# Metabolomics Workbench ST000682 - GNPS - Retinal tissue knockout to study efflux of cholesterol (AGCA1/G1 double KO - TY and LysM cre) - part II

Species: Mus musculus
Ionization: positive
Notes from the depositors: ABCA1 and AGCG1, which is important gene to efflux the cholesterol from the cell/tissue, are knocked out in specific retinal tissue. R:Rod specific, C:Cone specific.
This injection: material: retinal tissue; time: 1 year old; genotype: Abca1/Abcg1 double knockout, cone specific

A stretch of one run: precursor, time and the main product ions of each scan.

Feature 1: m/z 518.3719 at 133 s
(159.065, 37%),(171.137, 17%),(279.117, 4%),(292.305, 6%),(310.302, 4%),(321.033, 7%),(377.083, 5%),(381.297, 18%),(393.244, 3%),(393.300, 50%),(393.346, 4%),(441.307, 9%),(447.311, 3%),(453.124, 11%),(464.316, 41%),(464.374, 10%),(464.443, 4%),(483.378, 6%),(509.208, 100%),(509.338, 9%),(509.361, 9%),(518.379, 14%)

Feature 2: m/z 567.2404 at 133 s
(59.064, 22%),(133.063, 6%),(159.066, 43%),(171.137, 13%),(321.030, 10%),(351.194, 6%),(381.300, 60%),(393.298, 26%),(393.336, 13%),(441.321, 24%),(464.309, 14%),(464.340, 7%),(464.364, 8%),(464.445, 11%),(483.363, 8%),(501.207, 5%),(501.319, 9%),(509.200, 100%),(509.360, 29%),(518.264, 6%),(518.363, 32%),(518.401, 7%)

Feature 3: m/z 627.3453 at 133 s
(97.077, 36%),(159.065, 47%),(171.139, 21%),(381.297, 67%),(393.294, 53%),(441.322, 23%),(464.293, 36%),(464.311, 22%),(464.358, 28%),(483.392, 16%),(509.198, 100%),(509.228, 52%),(509.331, 18%),(509.357, 28%),(518.288, 23%),(518.372, 59%),(567.127, 18%),(567.229, 41%),(567.258, 46%),(567.306, 33%),(567.433, 18%),(627.351, 55%)

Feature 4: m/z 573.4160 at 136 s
(487.283, 8%),(546.351, 20%),(551.440, 3%),(553.259, 100%),(573.417, 16%)

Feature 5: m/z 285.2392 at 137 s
(59.059, 17%),(133.098, 100%),(177.157, 58%)

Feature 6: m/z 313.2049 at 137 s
(55.056, 2%),(59.061, 4%),(65.044, 5%),(91.055, 45%),(95.099, 3%),(121.031, 2%),(121.104, 4%),(147.087, 2%),(149.024, 100%),(173.048, 8%),(205.084, 19%),(222.118, 2%),(239.069, 4%),(247.114, 4%),(285.095, 4%),(285.165, 14%),(285.241, 8%),(285.312, 13%),(285.335, 3%),(296.244, 3%),(303.181, 7%),(313.204, 18%)

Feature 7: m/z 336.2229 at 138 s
(57.078, 3%),(59.062, 3%),(149.023, 41%),(151.097, 3%),(153.126, 3%),(161.127, 3%),(195.104, 3%),(205.085, 19%),(239.152, 7%),(267.216, 3%),(285.176, 4%),(285.196, 3%),(285.222, 5%),(285.247, 6%),(295.199, 12%),(313.151, 25%),(313.207, 78%),(313.279, 4%),(319.286, 4%),(322.181, 3%),(322.271, 100%),(331.222, 35%)

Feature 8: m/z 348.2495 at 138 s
(149.023, 21%),(174.989, 5%),(205.083, 4%),(205.094, 6%),(215.094, 5%),(235.148, 9%),(285.171, 4%),(295.200, 10%),(313.119, 5%),(313.139, 7%),(313.158, 6%),(313.206, 100%),(313.269, 12%),(322.229, 5%),(322.274, 69%),(331.219, 59%),(331.282, 6%),(336.136, 22%),(336.197, 6%),(336.254, 5%),(336.313, 4%),(348.248, 31%)

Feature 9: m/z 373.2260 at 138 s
(59.065, 17%),(149.024, 15%),(285.243, 26%),(295.204, 18%),(305.271, 16%),(313.208, 100%),(313.238, 19%),(313.267, 25%),(319.285, 15%),(322.271, 95%),(331.005, 24%),(331.213, 75%),(336.124, 20%),(336.187, 23%),(336.305, 15%),(348.248, 52%),(356.313, 18%),(371.118, 18%),(371.146, 16%),(371.200, 23%),(371.253, 57%),(371.337, 23%)

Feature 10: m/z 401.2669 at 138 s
(147.079, 5%),(147.116, 5%),(211.049, 4%),(301.145, 16%),(301.212, 8%),(313.203, 10%),(322.271, 4%),(323.191, 5%),(327.138, 5%),(331.217, 6%),(336.128, 5%),(348.247, 7%),(348.281, 4%),(365.290, 3%),(371.174, 3%),(371.264, 7%),(373.221, 4%),(381.975, 3%),(383.199, 100%),(383.273, 5%),(383.336, 50%),(401.264, 4%)

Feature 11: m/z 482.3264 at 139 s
(133.086, 6%),(223.146, 5%),(225.069, 5%),(235.149, 23%),(237.157, 5%),(283.179, 4%),(301.143, 18%),(301.207, 7%),(313.141, 9%),(313.206, 11%),(322.271, 12%),(331.146, 27%),(331.214, 7%),(341.308, 19%),(371.210, 4%),(373.235, 7%),(383.203, 100%),(383.328, 43%),(401.181, 4%),(401.247, 43%),(401.300, 6%),(465.227, 8%)

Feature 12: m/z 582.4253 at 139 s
(133.086, 6%),(177.110, 6%),(184.074, 3%),(239.150, 2%),(283.176, 3%),(327.202, 50%),(506.361, 3%),(523.418, 8%),(524.370, 49%),(540.450, 100%),(582.434, 2%)

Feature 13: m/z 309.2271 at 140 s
(59.054, 6%),(123.113, 5%),(127.082, 4%),(137.132, 7%),(189.131, 5%),(211.151, 10%),(219.174, 9%),(251.119, 5%),(265.166, 5%),(282.286, 15%),(283.188, 10%),(283.227, 5%),(283.265, 5%),(289.115, 5%),(289.198, 8%),(289.241, 21%),(289.274, 100%),(300.288, 45%),(306.158, 5%),(306.284, 18%),(306.302, 30%),(306.324, 5%)

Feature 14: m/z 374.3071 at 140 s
(59.063, 3%),(121.109, 4%),(135.120, 6%),(163.152, 3%),(171.127, 7%),(173.114, 3%),(189.120, 5%),(191.179, 5%),(211.127, 4%),(283.251, 4%),(283.275, 4%),(289.272, 100%),(300.290, 22%),(306.184, 9%),(306.301, 23%),(307.270, 5%),(309.134, 5%),(309.154, 14%),(309.206, 27%),(309.234, 13%),(309.281, 12%),(374.304, 75%)

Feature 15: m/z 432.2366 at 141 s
(117.070, 4%),(119.086, 100%),(129.058, 4%),(135.080, 45%),(219.170, 5%),(281.134, 7%),(283.194, 6%),(289.239, 6%),(289.276, 19%),(300.292, 9%),(309.227, 7%),(309.283, 4%),(357.299, 4%),(374.297, 14%),(374.315, 9%),(374.357, 4%),(413.200, 4%),(413.266, 45%),(413.324, 10%),(415.207, 53%),(415.242, 4%),(432.231, 10%)

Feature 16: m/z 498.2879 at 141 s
(133.085, 17%),(135.078, 10%),(281.137, 8%),(284.177, 23%),(285.178, 17%),(289.260, 15%),(289.282, 9%),(300.300, 8%),(301.142, 13%),(357.307, 9%),(374.298, 8%),(374.327, 7%),(383.335, 7%),(413.269, 40%),(413.335, 13%),(415.214, 65%),(432.239, 7%),(473.235, 12%),(473.268, 100%),(473.323, 8%),(473.355, 12%),(481.400, 10%)

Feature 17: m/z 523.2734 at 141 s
(59.063, 56%),(177.109, 10%),(281.145, 14%),(283.182, 14%),(284.189, 12%),(285.181, 20%),(289.252, 8%),(309.244, 7%),(413.266, 23%),(413.307, 11%),(415.213, 48%),(432.243, 11%),(463.310, 8%),(473.265, 100%),(473.317, 10%),(473.340, 15%),(473.372, 16%),(481.405, 23%),(498.309, 8%),(498.359, 15%),(498.428, 65%),(523.273, 92%)

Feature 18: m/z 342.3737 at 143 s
(57.072, 1%),(72.083, 1%),(123.117, 1%),(149.024, 6%),(150.027, 1%),(205.102, 1%),(205.126, 1%),(206.090, 1%),(220.125, 12%),(225.063, 1%),(235.148, 10%),(236.125, 1%),(237.162, 1%),(283.262, 1%),(301.139, 12%),(314.149, 1%),(314.284, 2%),(325.311, 1%),(331.144, 10%),(331.214, 4%),(331.260, 1%),(342.373, 100%)

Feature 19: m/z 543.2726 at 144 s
(133.087, 6%),(177.112, 6%),(239.153, 2%),(283.176, 64%),(342.373, 5%),(479.396, 17%),(496.421, 100%),(543.279, 4%)

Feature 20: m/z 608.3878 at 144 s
(133.087, 2%),(177.115, 3%),(184.071, 8%),(283.176, 30%),(301.141, 7%),(313.149, 7%),(329.207, 4%),(342.379, 4%),(371.229, 10%),(479.391, 21%),(496.421, 100%),(539.338, 2%),(539.416, 4%),(543.264, 3%),(543.287, 4%),(543.375, 6%),(543.451, 22%),(556.198, 3%),(556.272, 51%),(556.374, 9%),(556.407, 5%),(556.444, 41%)

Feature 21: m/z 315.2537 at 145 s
(59.062, 4%),(92.055, 3%),(122.032, 4%),(122.036, 2%),(123.038, 6%),(149.024, 60%),(150.027, 89%),(151.029, 100%),(193.075, 2%),(205.085, 6%),(206.086, 5%),(207.090, 13%),(281.102, 3%),(281.158, 13%),(281.185, 6%),(281.256, 3%),(281.283, 4%)

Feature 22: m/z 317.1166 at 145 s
(59.064, 6%),(149.024, 51%),(150.027, 74%),(151.031, 100%),(169.041, 4%),(183.128, 4%),(191.071, 10%),(206.084, 13%),(207.091, 22%),(207.110, 4%),(256.973, 5%),(258.115, 5%),(275.144, 5%),(281.150, 4%),(281.174, 8%),(281.259, 6%),(293.002, 6%),(298.283, 4%),(315.166, 7%),(315.182, 21%),(315.280, 10%),(317.115, 32%)

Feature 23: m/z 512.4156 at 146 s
(327.204, 3%),(341.303, 3%),(343.382, 7%),(366.270, 2%),(433.275, 7%),(443.256, 3%),(461.265, 12%),(492.343, 100%),(500.381, 2%),(500.405, 2%),(504.308, 22%),(504.371, 3%),(512.414, 6%)

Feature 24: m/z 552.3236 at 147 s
(88.113, 5%),(119.086, 6%),(133.065, 7%),(263.129, 10%),(279.122, 2%),(307.118, 5%),(343.377, 3%),(397.202, 11%),(411.189, 4%),(433.262, 3%),(461.268, 8%),(492.346, 42%),(504.309, 10%),(504.391, 2%),(512.350, 2%),(512.423, 3%),(531.275, 100%),(548.299, 10%),(548.348, 3%),(548.436, 2%),(552.323, 9%)

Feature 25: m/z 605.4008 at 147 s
(163.111, 2%),(203.142, 3%),(219.174, 100%),(492.350, 2%),(531.273, 5%),(583.387, 51%)

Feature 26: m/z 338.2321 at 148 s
(59.063, 100%),(60.064, 21%),(60.082, 24%),(101.060, 15%),(131.069, 6%),(217.150, 4%)

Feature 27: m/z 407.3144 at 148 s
(59.065, 7%),(149.024, 6%),(177.114, 5%),(195.122, 8%),(251.045, 14%),(274.977, 8%),(292.986, 10%),(321.213, 5%),(338.217, 9%),(339.226, 15%),(341.097, 48%),(357.153, 8%),(357.245, 10%),(357.299, 24%),(357.310, 16%),(358.368, 100%),(363.311, 9%),(375.284, 5%),(380.241, 7%),(380.277, 15%),(380.298, 12%),(380.314, 6%)

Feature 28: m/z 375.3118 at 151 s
(149.024, 37%),(205.088, 3%),(301.141, 100%),(357.301, 20%),(375.309, 10%)

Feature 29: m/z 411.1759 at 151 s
(133.066, 5%),(149.023, 100%),(167.031, 14%),(179.088, 2%),(195.123, 7%),(239.228, 2%),(251.043, 3%),(279.160, 8%),(300.205, 3%),(301.143, 81%),(327.220, 2%),(327.242, 2%),(357.298, 45%),(375.308, 13%),(391.215, 6%),(391.286, 12%),(391.313, 4%),(391.336, 3%),(391.357, 2%),(411.174, 34%)

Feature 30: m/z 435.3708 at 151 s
(135.083, 8%),(149.024, 22%),(167.029, 4%),(183.042, 8%),(239.148, 13%),(251.053, 5%),(279.163, 8%),(301.141, 100%),(321.030, 5%),(327.219, 12%),(357.302, 43%),(375.309, 12%),(391.286, 23%),(391.315, 10%),(411.163, 21%),(411.177, 42%),(416.234, 14%),(417.364, 4%),(433.154, 31%),(433.247, 4%),(433.325, 5%),(435.369, 7%)

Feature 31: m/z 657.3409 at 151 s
(337.024, 13%),(393.087, 13%),(469.119, 8%),(525.183, 38%),(527.185, 2%),(528.191, 3%),(581.245, 100%),(582.246, 4%),(583.249, 7%),(584.253, 20%),(637.307, 93%),(638.311, 13%),(639.313, 3%),(640.316, 85%),(654.335, 2%),(655.337, 2%),(657.344, 23%)

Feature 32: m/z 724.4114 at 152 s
(88.113, 19%),(659.291, 3%),(675.270, 2%),(695.363, 60%),(724.412, 100%)

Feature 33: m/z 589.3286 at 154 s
(59.063, 23%),(263.129, 1%),(397.201, 2%),(411.178, 2%),(419.184, 2%),(531.274, 34%),(553.258, 74%),(589.328, 100%)

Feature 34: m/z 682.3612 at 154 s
(531.277, 19%),(553.251, 51%),(589.328, 100%),(635.287, 7%),(637.288, 2%),(637.313, 3%),(682.364, 56%)

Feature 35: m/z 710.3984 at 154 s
(74.097, 12%),(397.203, 2%),(531.271, 16%),(553.257, 43%),(581.244, 7%),(589.328, 100%),(635.281, 7%),(637.303, 11%),(682.362, 77%),(710.395, 55%)

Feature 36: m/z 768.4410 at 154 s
(132.138, 50%),(531.274, 14%),(553.254, 33%),(581.258, 4%),(589.322, 100%),(635.275, 4%),(635.299, 6%),(637.291, 7%),(637.320, 6%),(652.335, 3%),(682.360, 64%),(710.391, 70%),(710.510, 3%),(768.433, 19%)

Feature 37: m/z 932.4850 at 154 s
(132.139, 4%),(279.158, 3%),(531.278, 4%),(553.257, 10%),(581.243, 9%),(589.328, 25%),(635.278, 2%),(637.305, 100%),(654.332, 54%),(682.358, 23%),(710.389, 22%),(768.441, 8%),(932.481, 11%)

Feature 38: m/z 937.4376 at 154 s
(219.173, 2%),(301.140, 25%),(531.274, 2%),(553.256, 5%),(581.241, 12%),(583.384, 3%),(589.330, 10%),(637.307, 100%),(638.302, 2%),(654.335, 35%),(659.287, 43%),(682.366, 10%),(710.401, 11%),(768.436, 4%),(932.483, 7%),(937.442, 52%)

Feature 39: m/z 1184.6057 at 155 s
(119.086, 3%),(301.142, 6%),(397.201, 5%),(411.180, 3%),(531.274, 100%),(548.300, 19%),(581.243, 2%),(637.308, 19%),(654.331, 7%),(659.288, 19%),(937.442, 16%),(1184.602, 52%)

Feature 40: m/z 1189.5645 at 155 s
(307.120, 2%),(397.202, 6%),(411.181, 4%),(531.275, 100%),(548.299, 11%),(553.257, 54%),(637.305, 11%),(654.329, 2%),(659.283, 5%),(937.443, 8%),(1184.601, 42%),(1189.554, 46%)

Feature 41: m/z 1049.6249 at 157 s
(219.175, 56%),(413.267, 8%),(413.324, 100%),(583.253, 9%),(583.384, 67%),(659.293, 8%)

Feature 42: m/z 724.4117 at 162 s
(88.113, 16%),(695.361, 31%),(722.104, 1%),(724.412, 100%)

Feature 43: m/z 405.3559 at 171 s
(59.063, 40%),(127.075, 12%),(149.023, 36%),(157.118, 13%),(175.135, 16%),(183.091, 10%),(205.086, 15%),(231.153, 9%),(241.118, 19%),(251.052, 10%),(279.154, 13%),(282.182, 20%),(289.213, 20%),(307.181, 20%),(307.210, 40%),(324.209, 65%),(324.237, 100%),(324.295, 9%),(324.327, 42%),(324.343, 12%),(324.375, 11%),(387.338, 12%)

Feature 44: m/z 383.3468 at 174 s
(59.063, 6%),(81.073, 4%),(115.070, 3%),(147.118, 4%),(149.023, 100%),(151.108, 3%),(157.103, 9%),(205.092, 10%),(219.055, 7%),(225.122, 3%),(279.090, 18%),(279.159, 9%),(301.140, 43%),(301.221, 5%),(337.101, 6%),(337.202, 5%),(337.218, 16%),(349.235, 10%),(366.258, 34%),(366.289, 5%),(366.320, 6%),(366.343, 3%)

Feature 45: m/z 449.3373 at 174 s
(59.063, 38%),(135.116, 3%),(149.024, 32%),(205.088, 7%),(209.085, 3%),(247.244, 3%),(279.095, 5%),(279.174, 2%),(301.137, 24%),(301.154, 8%),(337.204, 6%),(366.225, 5%),(366.262, 27%),(383.207, 3%),(383.333, 100%),(383.363, 3%)

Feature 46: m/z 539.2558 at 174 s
(107.049, 4%),(131.085, 11%),(133.067, 3%),(159.080, 62%),(175.016, 11%),(231.077, 11%),(253.119, 7%),(294.316, 17%),(301.143, 7%),(312.325, 6%),(337.207, 3%),(366.265, 6%),(366.332, 3%),(383.330, 21%),(392.296, 3%),(448.327, 5%),(449.374, 4%),(466.333, 48%),(466.411, 5%),(478.398, 8%),(483.198, 16%),(539.253, 100%)

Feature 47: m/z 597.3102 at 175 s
(59.063, 26%),(131.086, 3%),(159.080, 26%),(175.015, 8%),(231.076, 6%),(253.125, 3%),(294.314, 5%),(301.142, 3%),(312.330, 3%),(383.331, 10%),(448.325, 2%),(449.353, 2%),(449.375, 2%),(455.130, 3%),(466.329, 19%),(478.382, 2%),(483.188, 7%),(539.252, 70%),(539.390, 2%),(539.463, 2%),(597.309, 100%)

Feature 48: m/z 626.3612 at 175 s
(88.113, 22%),(159.081, 5%),(294.313, 2%),(383.330, 6%),(466.329, 11%),(483.198, 4%),(539.256, 30%),(597.309, 100%),(626.356, 62%)

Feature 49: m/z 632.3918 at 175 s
(88.114, 2%),(102.127, 5%),(159.082, 3%),(231.074, 2%),(294.310, 3%),(301.146, 3%),(383.330, 3%),(466.322, 7%),(466.341, 2%),(483.199, 5%),(539.258, 28%),(539.367, 2%),(539.413, 4%),(597.305, 100%),(626.360, 95%),(626.422, 2%),(632.388, 22%)

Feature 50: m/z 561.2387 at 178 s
(159.081, 20%),(175.019, 7%),(231.075, 5%),(239.148, 4%),(253.123, 4%),(269.111, 5%),(301.143, 21%),(317.114, 5%),(357.073, 7%),(371.226, 18%),(371.321, 4%),(371.376, 4%),(373.101, 11%),(438.191, 5%),(438.379, 8%),(483.210, 5%),(539.255, 100%),(539.403, 4%),(556.266, 30%),(556.378, 7%),(556.436, 36%),(561.245, 29%)

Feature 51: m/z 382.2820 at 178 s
(149.024, 100%),(209.079, 4%),(311.293, 28%),(347.266, 2%),(353.339, 5%),(365.252, 5%),(370.312, 2%),(370.323, 3%),(370.347, 3%),(370.372, 35%)

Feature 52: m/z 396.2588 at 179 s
(149.023, 100%),(167.034, 13%),(279.160, 5%),(311.294, 7%),(370.367, 8%),(382.289, 3%),(391.286, 14%),(396.255, 4%)

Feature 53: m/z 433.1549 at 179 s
(119.087, 12%),(120.088, 5%),(149.022, 61%),(167.033, 18%),(245.006, 5%),(247.063, 5%),(275.242, 5%),(279.156, 16%),(301.138, 16%),(311.289, 11%),(370.360, 8%),(370.377, 10%),(378.340, 5%),(391.288, 34%),(396.250, 13%),(396.290, 5%),(413.184, 6%),(413.266, 100%),(413.307, 9%),(413.322, 22%),(416.204, 6%),(433.154, 28%)

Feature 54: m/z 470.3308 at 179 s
(88.113, 8%),(113.064, 8%),(149.021, 29%),(167.032, 16%),(279.158, 15%),(301.140, 11%),(311.297, 10%),(321.029, 8%),(370.364, 13%),(382.310, 12%),(391.284, 47%),(396.247, 11%),(396.262, 13%),(396.281, 12%),(413.272, 100%),(413.329, 45%),(433.147, 13%),(433.169, 27%),(433.235, 8%),(433.272, 14%),(433.329, 9%),(470.333, 22%)

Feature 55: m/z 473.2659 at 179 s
(59.063, 54%),(88.114, 6%),(149.023, 13%),(279.158, 10%),(301.145, 7%),(311.293, 8%),(370.368, 15%),(382.242, 8%),(382.324, 8%),(391.282, 29%),(396.264, 6%),(396.290, 12%),(413.265, 100%),(413.307, 14%),(413.331, 15%),(433.153, 36%),(433.320, 8%),(433.360, 8%),(453.352, 10%),(470.332, 17%),(470.370, 7%),(473.266, 44%)

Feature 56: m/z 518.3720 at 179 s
(159.066, 100%),(279.161, 11%),(301.139, 18%),(306.185, 9%),(370.381, 10%),(381.297, 63%),(391.280, 32%),(396.266, 9%),(396.298, 10%),(413.273, 64%),(413.325, 15%),(433.156, 22%),(433.177, 9%),(433.234, 9%),(441.317, 31%),(441.336, 11%),(470.263, 15%),(470.334, 12%),(473.266, 67%),(473.337, 20%),(483.366, 8%),(518.372, 29%)

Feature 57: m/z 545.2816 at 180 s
(159.065, 21%),(165.030, 4%),(183.041, 23%),(229.004, 39%),(311.299, 4%),(361.307, 3%),(379.100, 8%),(381.298, 25%),(391.278, 5%),(396.259, 3%),(413.271, 18%),(413.315, 4%),(433.157, 5%),(435.168, 100%),(441.318, 9%),(470.256, 5%),(470.326, 6%),(470.434, 3%),(473.273, 14%),(518.366, 10%),(518.395, 4%),(545.279, 41%)

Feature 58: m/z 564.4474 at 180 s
(159.066, 6%),(165.033, 6%),(183.041, 19%),(229.003, 44%),(309.279, 36%),(379.104, 14%),(381.301, 16%),(391.281, 6%),(396.350, 3%),(413.265, 12%),(413.327, 3%),(433.160, 4%),(435.167, 100%),(441.313, 4%),(473.265, 16%),(473.370, 3%),(518.372, 6%),(518.401, 4%),(545.280, 33%),(545.418, 3%),(547.417, 7%),(564.445, 30%)

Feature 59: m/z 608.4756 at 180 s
(183.041, 12%),(229.001, 23%),(279.152, 3%),(309.277, 100%),(379.104, 8%),(381.302, 12%),(413.270, 11%),(413.314, 3%),(435.170, 84%),(441.327, 4%),(470.321, 3%),(473.266, 7%),(501.334, 3%),(518.372, 12%),(545.204, 3%),(545.278, 29%),(547.425, 15%),(564.342, 4%),(564.396, 4%),(564.444, 38%),(591.426, 5%),(591.452, 5%)

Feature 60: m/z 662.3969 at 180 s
(183.042, 11%),(229.000, 24%),(309.279, 100%),(379.107, 16%),(381.299, 20%),(391.279, 4%),(413.275, 5%),(435.166, 88%),(441.324, 6%),(473.269, 14%),(518.382, 4%),(545.279, 25%),(547.411, 9%),(547.436, 10%),(564.374, 6%),(564.443, 28%),(564.471, 9%),(591.428, 8%),(608.368, 9%),(608.402, 4%),(608.462, 53%),(662.393, 6%)
